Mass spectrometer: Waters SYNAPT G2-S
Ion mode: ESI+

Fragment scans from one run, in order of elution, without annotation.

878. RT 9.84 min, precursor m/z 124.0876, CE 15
- peak 124.0881 I=100
- peak 124.1698 I=9
- peak 124.3613 I=9

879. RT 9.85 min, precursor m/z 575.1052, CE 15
- peak 511.9167 I=100
- peak 443.9607 I=98
- peak 200.8664 I=90
- peak 421.8275 I=71
- peak 482.2283 I=71
- peak 397.3066 I=67
- peak 508.5031 I=59
- peak 410.8734 I=48
- peak 201.8661 I=47
- peak 418.1552 I=47
- peak 575.1086 I=45
- peak 204.9989 I=43
- peak 128.9538 I=41
- peak 313.9402 I=41

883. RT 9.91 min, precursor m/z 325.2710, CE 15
- peak 325.2753 I=100
- peak 124.1482 I=75
- peak 174.8620 I=53
- peak 221.0520 I=50
- peak 117.0178 I=50
- peak 325.2676 I=47
- peak 169.9097 I=35
- peak 268.9826 I=34
- peak 136.0750 I=33
- peak 118.0776 I=31
- peak 120.0032 I=27
- peak 305.2081 I=27
- peak 273.2202 I=26
- peak 273.2368 I=26

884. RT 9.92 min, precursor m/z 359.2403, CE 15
- peak 359.2429 I=100
- peak 168.8937 I=8
- peak 250.7171 I=8
- peak 341.3594 I=7
- peak 312.1785 I=6
- peak 205.7889 I=6
- peak 335.1346 I=6
- peak 132.9830 I=6
- peak 113.1308 I=5
- peak 135.0273 I=5
- peak 158.9653 I=5
- peak 184.8909 I=5
- peak 318.1735 I=5
- peak 268.3041 I=4

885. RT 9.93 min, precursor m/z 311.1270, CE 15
- peak 154.0765 I=100
- peak 136.1685 I=79
- peak 292.7087 I=62
- peak 225.0874 I=60
- peak 253.1442 I=60
- peak 174.1061 I=57
- peak 272.1073 I=55
- peak 195.9593 I=36
- peak 239.1299 I=36
- peak 272.1505 I=36
- peak 294.1469 I=28
- peak 110.0958 I=26
- peak 230.8730 I=26

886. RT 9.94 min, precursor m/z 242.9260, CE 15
- peak 227.1215 I=100
- peak 174.1056 I=65
- peak 148.0892 I=63
- peak 182.0975 I=63
- peak 163.0600 I=61
- peak 121.0908 I=48
- peak 229.1643 I=48
- peak 175.1241 I=46
- peak 145.0896 I=45
- peak 146.0996 I=37
- peak 157.0775 I=33
- peak 185.1170 I=33
- peak 198.1081 I=33

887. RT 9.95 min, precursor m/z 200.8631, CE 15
- peak 160.0872 I=100
- peak 158.0948 I=86
- peak 131.0706 I=83
- peak 185.1232 I=75
- peak 120.0562 I=64
- peak 122.0715 I=61
- peak 145.0751 I=56
- peak 169.0410 I=53
- peak 105.0446 I=50
- peak 171.1078 I=50
- peak 146.0848 I=47
- peak 147.0800 I=39
- peak 157.0861 I=39

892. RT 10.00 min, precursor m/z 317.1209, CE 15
- peak 111.1037 I=100
- peak 260.1361 I=71
- peak 246.1134 I=68
- peak 213.1117 I=58
- peak 167.0585 I=42
- peak 258.0983 I=42
- peak 302.1891 I=35
- peak 300.1692 I=34
- peak 182.0567 I=29
- peak 245.1641 I=26
- peak 200.1150 I=23
- peak 254.1124 I=23
- peak 278.1430 I=23

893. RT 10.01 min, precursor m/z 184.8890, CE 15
- peak 104.0525 I=100
- peak 126.0908 I=67
- peak 174.1125 I=48
- peak 161.0374 I=47

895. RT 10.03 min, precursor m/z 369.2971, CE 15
- peak 369.2977 I=100
- peak 239.0032 I=4
- peak 266.3299 I=4
- peak 324.0139 I=4
- peak 220.1595 I=4
- peak 363.9213 I=4
- peak 252.0668 I=4
- peak 283.2735 I=4
- peak 329.1424 I=3
- peak 337.6987 I=3
- peak 194.0713 I=3
- peak 269.9929 I=3
- peak 315.8268 I=3
- peak 353.7860 I=3

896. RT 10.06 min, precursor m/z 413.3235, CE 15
- peak 413.3204 I=100
- peak 400.1200 I=12
- peak 100.9380 I=9
- peak 236.0557 I=8
- peak 301.1434 I=8

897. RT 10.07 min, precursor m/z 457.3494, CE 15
- peak 457.3498 I=100
- peak 184.8916 I=19
- peak 217.1648 I=18
- peak 345.9049 I=16
- peak 195.9491 I=14
- peak 391.1559 I=14
- peak 305.0569 I=13
- peak 415.2831 I=12
- peak 429.8987 I=11
- peak 254.8849 I=10

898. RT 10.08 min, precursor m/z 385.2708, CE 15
- peak 148.1133 I=100
- peak 343.1313 I=95
- peak 261.8165 I=90
- peak 311.0869 I=79
- peak 168.8910 I=61
- peak 148.0025 I=59
- peak 171.0165 I=59
- peak 311.9893 I=59
- peak 215.1250 I=54
- peak 135.0563 I=51
- peak 128.9522 I=49
- peak 233.1517 I=49
- peak 219.0810 I=46
- peak 182.0980 I=44

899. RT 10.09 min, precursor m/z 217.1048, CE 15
- peak 162.0568 I=100
- peak 172.0856 I=53
- peak 173.1351 I=32
- peak 109.0753 I=29
- peak 142.0650 I=29
- peak 202.0951 I=28
- peak 174.0186 I=24
- peak 143.0710 I=23
- peak 159.0880 I=22
- peak 175.1088 I=19
- peak 217.1055 I=19
- peak 174.1128 I=18

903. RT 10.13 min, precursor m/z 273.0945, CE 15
- peak 214.1339 I=100
- peak 207.0247 I=90
- peak 230.1215 I=84
- peak 139.0686 I=75
- peak 173.1149 I=71
- peak 109.1038 I=67
- peak 202.1242 I=61
- peak 257.1369 I=51
- peak 190.0850 I=39
- peak 187.1373 I=37
- peak 229.0265 I=35
- peak 157.0618 I=33
- peak 189.1130 I=31
- peak 183.7853 I=29

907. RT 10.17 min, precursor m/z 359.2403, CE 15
- peak 359.2402 I=100
- peak 291.2417 I=19
- peak 289.8477 I=10
- peak 212.8589 I=8
- peak 291.0522 I=8
- peak 276.1972 I=7
- peak 327.1873 I=7
- peak 245.0535 I=6
- peak 113.0662 I=6
- peak 245.0348 I=6
- peak 325.9666 I=5
- peak 224.0256 I=5
- peak 264.1253 I=5
- peak 152.8542 I=5

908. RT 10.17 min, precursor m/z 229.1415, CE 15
- peak 174.1316 I=100
- peak 169.1950 I=97
- peak 123.0606 I=94
- peak 161.0973 I=94
- peak 161.1123 I=94
- peak 100.9043 I=90
- peak 182.9059 I=77
- peak 137.0819 I=71
- peak 132.0839 I=68
- peak 204.0065 I=67
- peak 124.1224 I=65
- peak 212.1302 I=65
- peak 214.1844 I=65
- peak 215.8929 I=61

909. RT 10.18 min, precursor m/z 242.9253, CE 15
- peak 204.1126 I=100
- peak 173.0603 I=83
- peak 174.1046 I=58
- peak 189.0755 I=55
- peak 187.1002 I=52
- peak 124.0879 I=47
- peak 188.1079 I=47
- peak 133.9556 I=44
- peak 143.0710 I=44
- peak 149.0573 I=44
- peak 170.0960 I=44
- peak 158.9598 I=39

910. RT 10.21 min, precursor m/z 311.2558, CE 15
- peak 188.1181 I=100
- peak 229.1725 I=100
- peak 162.1040 I=76
- peak 134.0967 I=71
- peak 246.1116 I=62
- peak 311.2601 I=59
- peak 158.0061 I=56
- peak 169.0774 I=50
- peak 210.1248 I=47
- peak 174.0123 I=44
- peak 200.8632 I=44
- peak 191.0777 I=41

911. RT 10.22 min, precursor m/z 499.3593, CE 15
- peak 499.3603 I=100
- peak 158.9688 I=76
- peak 385.1819 I=73
- peak 245.1286 I=68
- peak 484.4599 I=66
- peak 310.8248 I=49
- peak 205.9626 I=46
- peak 341.0164 I=44
- peak 200.8628 I=43
- peak 226.9506 I=39
- peak 309.0800 I=39
- peak 184.8901 I=34
- peak 211.0923 I=34

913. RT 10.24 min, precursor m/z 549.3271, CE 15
- peak 235.9612 I=100
- peak 266.8742 I=83
- peak 539.0502 I=76
- peak 534.3043 I=67
- peak 414.9938 I=60
- peak 156.8885 I=59
- peak 522.0936 I=59
- peak 529.3223 I=59
- peak 398.9145 I=56
- peak 423.8640 I=56
- peak 455.3789 I=52
- peak 485.5536 I=51
- peak 509.5897 I=50
- peak 307.2710 I=49

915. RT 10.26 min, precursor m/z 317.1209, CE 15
- peak 257.2234 I=100
- peak 280.1015 I=76
- peak 317.1229 I=72
- peak 294.1222 I=70
- peak 314.1135 I=62
- peak 180.8997 I=60
- peak 259.1828 I=60
- peak 204.1033 I=60
- peak 179.1537 I=58
- peak 230.1623 I=48
- peak 272.1462 I=48
- peak 263.1560 I=44
- peak 310.7825 I=40
- peak 119.0846 I=34

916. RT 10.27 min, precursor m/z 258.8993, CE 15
- peak 161.0984 I=100
- peak 154.9579 I=85
- peak 132.0835 I=76
- peak 160.0875 I=67
- peak 217.1105 I=67
- peak 187.1331 I=64
- peak 173.0905 I=61
- peak 109.0784 I=58
- peak 176.1306 I=52
- peak 145.0650 I=45
- peak 148.0875 I=45
- peak 186.1035 I=45
- peak 121.0680 I=42

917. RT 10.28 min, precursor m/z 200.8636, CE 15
- peak 180.2233 I=100
- peak 131.0869 I=100
- peak 115.0570 I=93
- peak 160.0873 I=93
- peak 162.1041 I=93
- peak 185.1104 I=90
- peak 160.1124 I=87
- peak 187.1002 I=87
- peak 159.0907 I=83
- peak 183.0810 I=73
- peak 188.1029 I=60
- peak 186.1041 I=50
- peak 159.0811 I=47

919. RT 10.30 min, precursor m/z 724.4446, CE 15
- peak 724.4481 I=100
- peak 163.8441 I=9
- peak 577.5312 I=5
- peak 549.7211 I=4
- peak 698.4857 I=4
- peak 476.1740 I=4
- peak 614.7410 I=4
- peak 327.9029 I=4
- peak 513.5309 I=4
- peak 462.8782 I=4
- peak 492.5996 I=4
- peak 685.4330 I=4
- peak 719.9189 I=4
- peak 639.5430 I=4

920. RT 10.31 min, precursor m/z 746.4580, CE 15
- peak 746.4517 I=100
- peak 538.5052 I=58
- peak 454.5392 I=41
- peak 463.5677 I=37
- peak 509.3976 I=36
- peak 490.2977 I=34
- peak 490.0678 I=32
- peak 553.8073 I=31
- peak 618.4464 I=31
- peak 389.4624 I=30
- peak 463.1528 I=30
- peak 498.5482 I=30
- peak 407.3325 I=27
- peak 451.8087 I=27

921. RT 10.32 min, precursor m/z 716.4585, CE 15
- peak 716.4568 I=100
- peak 681.9088 I=13
- peak 587.1917 I=11
- peak 658.5193 I=11
- peak 535.9696 I=10
- peak 174.9380 I=9
- peak 419.8394 I=8
- peak 674.2728 I=8
- peak 356.7214 I=7
- peak 681.9269 I=7
- peak 260.1970 I=7
- peak 206.8731 I=7
- peak 440.8246 I=6
- peak 501.3402 I=6

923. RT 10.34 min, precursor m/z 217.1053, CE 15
- peak 133.0756 I=100
- peak 176.1214 I=95
- peak 159.1166 I=85
- peak 117.0728 I=80
- peak 143.0801 I=80
- peak 178.1361 I=65
- peak 192.1502 I=65
- peak 217.1089 I=62
- peak 119.0625 I=60
- peak 136.0777 I=58
- peak 147.0791 I=58
- peak 176.1068 I=55
- peak 163.0347 I=52
- peak 191.1396 I=52

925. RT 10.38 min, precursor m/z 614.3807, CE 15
- peak 614.3812 I=100
- peak 420.2710 I=6
- peak 394.3852 I=5
- peak 547.7774 I=4
- peak 196.9469 I=4
- peak 486.5141 I=4
- peak 397.2709 I=4
- peak 536.7403 I=4
- peak 309.1126 I=4
- peak 206.8881 I=4
- peak 504.3543 I=4
- peak 461.0938 I=4
- peak 553.4426 I=4
- peak 341.9069 I=4

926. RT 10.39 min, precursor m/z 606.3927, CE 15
- peak 606.3950 I=100
- peak 418.9072 I=4
- peak 200.8581 I=3
- peak 267.2728 I=3
- peak 415.0422 I=3
- peak 455.6773 I=2
- peak 294.1922 I=2
- peak 290.9511 I=2
- peak 399.0780 I=2
- peak 526.7357 I=2
- peak 397.9915 I=2
- peak 336.8300 I=2
- peak 341.0648 I=2
- peak 165.0086 I=2

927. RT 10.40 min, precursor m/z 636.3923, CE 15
- peak 616.9262 I=100
- peak 319.8680 I=91
- peak 626.5984 I=91
- peak 636.3911 I=88
- peak 247.0434 I=81
- peak 517.8650 I=79
- peak 392.3132 I=77
- peak 494.3341 I=77
- peak 503.2102 I=77
- peak 421.4890 I=72
- peak 433.1356 I=70
- peak 248.9380 I=70
- peak 271.9872 I=65
- peak 565.7933 I=65

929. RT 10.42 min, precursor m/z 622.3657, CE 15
- peak 433.5060 I=100
- peak 346.9705 I=95
- peak 537.9590 I=95
- peak 250.8627 I=76
- peak 315.2327 I=76
- peak 464.9712 I=76
- peak 282.8185 I=71
- peak 284.8141 I=71
- peak 418.3586 I=71
- peak 254.1861 I=67
- peak 233.0582 I=64
- peak 386.1747 I=62
- peak 422.0323 I=60
- peak 592.3716 I=55

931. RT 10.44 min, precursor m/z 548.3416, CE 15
- peak 548.3403 I=100
- peak 495.2102 I=31
- peak 537.1667 I=24
- peak 503.6683 I=17
- peak 506.8858 I=17
- peak 431.7495 I=17
- peak 530.1187 I=17
- peak 110.9801 I=16
- peak 482.8538 I=16
- peak 362.0057 I=16
- peak 325.7672 I=16
- peak 487.3321 I=16
- peak 472.2939 I=15
- peak 543.1353 I=15

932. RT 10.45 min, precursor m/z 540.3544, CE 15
- peak 540.3549 I=100
- peak 268.8475 I=10
- peak 496.2388 I=6
- peak 229.0829 I=5
- peak 369.0177 I=5
- peak 249.7740 I=5
- peak 331.2040 I=4
- peak 510.4019 I=4
- peak 330.9573 I=4
- peak 371.1610 I=4
- peak 474.1166 I=3
- peak 184.8276 I=3
- peak 184.8587 I=3
- peak 374.0975 I=3

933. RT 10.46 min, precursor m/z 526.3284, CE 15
- peak 496.3310 I=100
- peak 327.1520 I=68
- peak 390.7748 I=65
- peak 390.3159 I=58
- peak 376.3179 I=55
- peak 526.3320 I=52
- peak 416.0818 I=48
- peak 512.4574 I=38
- peak 451.7374 I=35
- peak 393.2013 I=33
- peak 401.7885 I=33
- peak 494.2200 I=33
- peak 375.0809 I=30
- peak 141.0560 I=30

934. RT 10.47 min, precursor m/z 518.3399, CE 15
- peak 518.3364 I=100
- peak 232.8114 I=12
- peak 178.9724 I=11
- peak 200.8630 I=11
- peak 380.3542 I=11
- peak 179.9438 I=9
- peak 177.9388 I=8
- peak 258.8248 I=8
- peak 336.9431 I=8
- peak 385.1815 I=8
- peak 251.9919 I=7
- peak 384.7503 I=7
- peak 443.8898 I=7

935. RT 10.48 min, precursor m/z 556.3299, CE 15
- peak 376.2860 I=100
- peak 216.8337 I=86
- peak 278.3383 I=72
- peak 418.2303 I=48
- peak 207.9587 I=45
- peak 512.5988 I=45
- peak 380.7721 I=41
- peak 201.8639 I=33
- peak 137.0988 I=29
- peak 284.8192 I=29
- peak 303.1551 I=28
- peak 184.9803 I=26

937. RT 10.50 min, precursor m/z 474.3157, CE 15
- peak 170.9526 I=100
- peak 342.4128 I=89
- peak 322.2523 I=68
- peak 136.1102 I=65
- peak 359.7357 I=63
- peak 436.7181 I=61
- peak 158.9337 I=59
- peak 253.9260 I=59
- peak 409.2498 I=54
- peak 463.4610 I=53
- peak 202.1907 I=52
- peak 432.0674 I=51
- peak 454.3971 I=51
- peak 141.9256 I=49

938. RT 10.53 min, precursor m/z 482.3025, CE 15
- peak 480.1610 I=100
- peak 399.1333 I=93
- peak 144.9303 I=76
- peak 112.8983 I=66
- peak 383.1598 I=62
- peak 398.7476 I=59
- peak 295.3027 I=59
- peak 417.2227 I=52

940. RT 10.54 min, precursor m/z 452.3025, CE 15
- peak 413.2668 I=100
- peak 327.2979 I=43
- peak 165.0586 I=35
- peak 257.9525 I=34
- peak 443.0990 I=30
- peak 174.9410 I=28
- peak 300.8172 I=26

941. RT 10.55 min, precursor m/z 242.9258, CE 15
- peak 116.0498 I=100
- peak 202.1061 I=100
- peak 150.0757 I=67
- peak 141.0689 I=62
- peak 166.1245 I=54
- peak 174.1026 I=51
- peak 225.0892 I=44
- peak 128.0468 I=41
- peak 145.0958 I=38
- peak 161.1111 I=38
- peak 171.0963 I=38
- peak 187.1251 I=38
- peak 212.1417 I=38
- peak 124.0865 I=38

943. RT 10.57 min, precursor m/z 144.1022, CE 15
- peak 144.1040 I=100
- peak 117.9739 I=86
- peak 104.0506 I=84
- peak 130.0854 I=59
- peak 140.9283 I=49
- peak 133.0892 I=43
- peak 100.8636 I=41
- peak 127.0436 I=41
- peak 103.9543 I=39
- peak 105.9542 I=39
- peak 123.1149 I=39
- peak 109.8757 I=37
- peak 132.1749 I=31

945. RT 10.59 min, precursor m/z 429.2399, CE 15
- peak 374.9010 I=100
- peak 311.2920 I=94
- peak 247.0519 I=76
- peak 353.4039 I=71
- peak 233.9266 I=65
- peak 314.0396 I=62
- peak 234.0796 I=59
- peak 295.1299 I=56
- peak 235.1097 I=53
- peak 380.9238 I=50
- peak 309.2744 I=44
- peak 415.9005 I=44
- peak 158.9653 I=41

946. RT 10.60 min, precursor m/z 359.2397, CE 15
- peak 359.2392 I=100
- peak 353.0152 I=6
- peak 119.0863 I=4
- peak 273.0753 I=4
- peak 179.0289 I=3
- peak 156.8630 I=3
- peak 167.1185 I=3
- peak 282.8961 I=3
- peak 173.0760 I=3

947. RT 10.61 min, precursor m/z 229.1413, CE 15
- peak 187.1287 I=100
- peak 216.1376 I=51
- peak 148.0875 I=40
- peak 213.1038 I=40
- peak 191.1576 I=39
- peak 201.0479 I=38
- peak 183.0913 I=32
- peak 214.0988 I=31
- peak 215.1135 I=29
- peak 229.1378 I=24
- peak 117.0592 I=17
- peak 121.0739 I=17

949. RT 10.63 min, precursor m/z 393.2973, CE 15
- peak 393.2941 I=100
- peak 266.0981 I=18
- peak 135.0984 I=16
- peak 108.8652 I=12
- peak 155.8710 I=12
- peak 391.1669 I=11
- peak 279.8491 I=11
- peak 275.7332 I=10
- peak 130.0901 I=10
- peak 339.8144 I=9
- peak 328.2670 I=9
- peak 262.2739 I=8
- peak 339.0541 I=8
- peak 169.8334 I=8

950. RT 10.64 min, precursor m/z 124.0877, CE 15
- peak 124.0887 I=100
- peak 106.2239 I=51
- peak 109.0766 I=28

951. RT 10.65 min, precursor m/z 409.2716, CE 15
- peak 382.8335 I=100
- peak 230.1380 I=92
- peak 330.9722 I=92
- peak 400.2791 I=89
- peak 122.9230 I=78
- peak 343.1342 I=78
- peak 305.0566 I=64
- peak 223.0054 I=56
- peak 362.7588 I=44
- peak 342.2549 I=42
- peak 352.1616 I=42
- peak 380.9403 I=39

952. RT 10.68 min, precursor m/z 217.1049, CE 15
- peak 185.0936 I=100
- peak 205.0867 I=100
- peak 217.1073 I=100
- peak 177.1020 I=96
- peak 132.0779 I=85
- peak 148.0876 I=64
- peak 117.0585 I=57
- peak 132.0814 I=53
- peak 150.1278 I=47
- peak 187.1229 I=47
- peak 150.0654 I=45
- peak 131.0719 I=43
- peak 146.0085 I=30

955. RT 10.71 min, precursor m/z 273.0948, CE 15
- peak 137.0819 I=100
- peak 250.8907 I=66
- peak 106.0681 I=60
- peak 249.8609 I=57
- peak 116.1271 I=51
- peak 164.1165 I=48
- peak 101.0912 I=47
- peak 101.9534 I=42
- peak 132.0692 I=40
- peak 131.9466 I=39
- peak 217.1690 I=36
- peak 257.1412 I=35
- peak 180.0821 I=34
- peak 147.0868 I=31

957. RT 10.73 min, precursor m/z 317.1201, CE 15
- peak 299.8040 I=100
- peak 317.1216 I=95
- peak 230.1380 I=66
- peak 292.1719 I=66
- peak 271.1115 I=64
- peak 184.8882 I=53
- peak 283.8454 I=51
- peak 275.0657 I=38

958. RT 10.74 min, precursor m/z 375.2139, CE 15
- peak 375.2193 I=100
- peak 231.7634 I=96
- peak 262.9221 I=92
- peak 335.1284 I=66
- peak 204.1784 I=64
- peak 275.1781 I=60
- peak 145.0420 I=55
- peak 207.1054 I=53
- peak 216.9092 I=43
- peak 317.1624 I=43
- peak 255.2319 I=40
- peak 344.0944 I=38
- peak 234.1852 I=36
- peak 334.3696 I=32

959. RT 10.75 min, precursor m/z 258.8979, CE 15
- peak 221.1294 I=100
- peak 130.0532 I=97
- peak 147.0919 I=94
- peak 188.1446 I=72
- peak 201.0971 I=72
- peak 214.1322 I=62
- peak 200.1174 I=59
- peak 160.0885 I=53
- peak 159.0880 I=53
- peak 133.0888 I=53
- peak 159.1059 I=50
- peak 143.0578 I=44

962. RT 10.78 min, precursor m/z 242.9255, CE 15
- peak 162.0915 I=100
- peak 136.1037 I=90
- peak 142.0779 I=90
- peak 191.1517 I=68
- peak 107.0618 I=55
- peak 145.1353 I=52
- peak 147.0856 I=52
- peak 202.1327 I=52
- peak 226.9843 I=48

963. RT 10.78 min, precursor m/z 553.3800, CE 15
- peak 553.3759 I=100
- peak 488.1092 I=21
- peak 401.4644 I=19
- peak 449.0070 I=19
- peak 430.9223 I=14
- peak 503.0346 I=13
- peak 464.3228 I=12
- peak 503.1228 I=12
- peak 359.1717 I=11
- peak 445.0100 I=11
- peak 284.8201 I=10
- peak 417.4706 I=10
- peak 521.0154 I=10
- peak 240.9276 I=9

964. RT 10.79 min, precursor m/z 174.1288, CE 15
- peak 150.1056 I=100
- peak 144.0778 I=51
- peak 159.0990 I=41
- peak 135.1058 I=32
- peak 138.0972 I=32
- peak 142.0806 I=30
- peak 107.0749 I=27
- peak 159.0921 I=24
- peak 160.0242 I=20

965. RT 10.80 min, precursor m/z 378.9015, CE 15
- peak 165.3203 I=100
- peak 131.8553 I=83
- peak 226.0322 I=54
- peak 320.1295 I=46

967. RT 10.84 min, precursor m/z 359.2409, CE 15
- peak 359.2451 I=100
- peak 359.2373 I=98
- peak 224.0306 I=19
- peak 191.2242 I=14
- peak 218.2637 I=14
- peak 250.0221 I=14
- peak 275.7912 I=13
- peak 108.1291 I=11
- peak 299.0856 I=11
- peak 222.0932 I=10
- peak 246.9421 I=10
- peak 295.9580 I=10
- peak 232.2462 I=9
- peak 263.7113 I=9

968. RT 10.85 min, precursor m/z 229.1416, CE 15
- peak 229.1412 I=100
- peak 148.0890 I=81
- peak 149.0965 I=76
- peak 115.0553 I=72
- peak 172.0873 I=57
- peak 189.1276 I=55
- peak 160.1151 I=53
- peak 173.1092 I=52
- peak 148.0371 I=51
- peak 188.1211 I=48
- peak 214.1148 I=47
- peak 118.0678 I=40
- peak 123.0928 I=38
- peak 112.0085 I=36

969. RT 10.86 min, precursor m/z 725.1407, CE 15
- peak 639.7088 I=100
- peak 596.8899 I=87
- peak 599.2254 I=77
- peak 650.8400 I=74
- peak 122.9287 I=66
- peak 284.8289 I=60
- peak 551.4954 I=60
- peak 470.0653 I=58
- peak 488.9567 I=55
- peak 300.8154 I=53
- peak 617.6815 I=53
- peak 394.0201 I=51
- peak 315.1902 I=49
- peak 702.1325 I=49
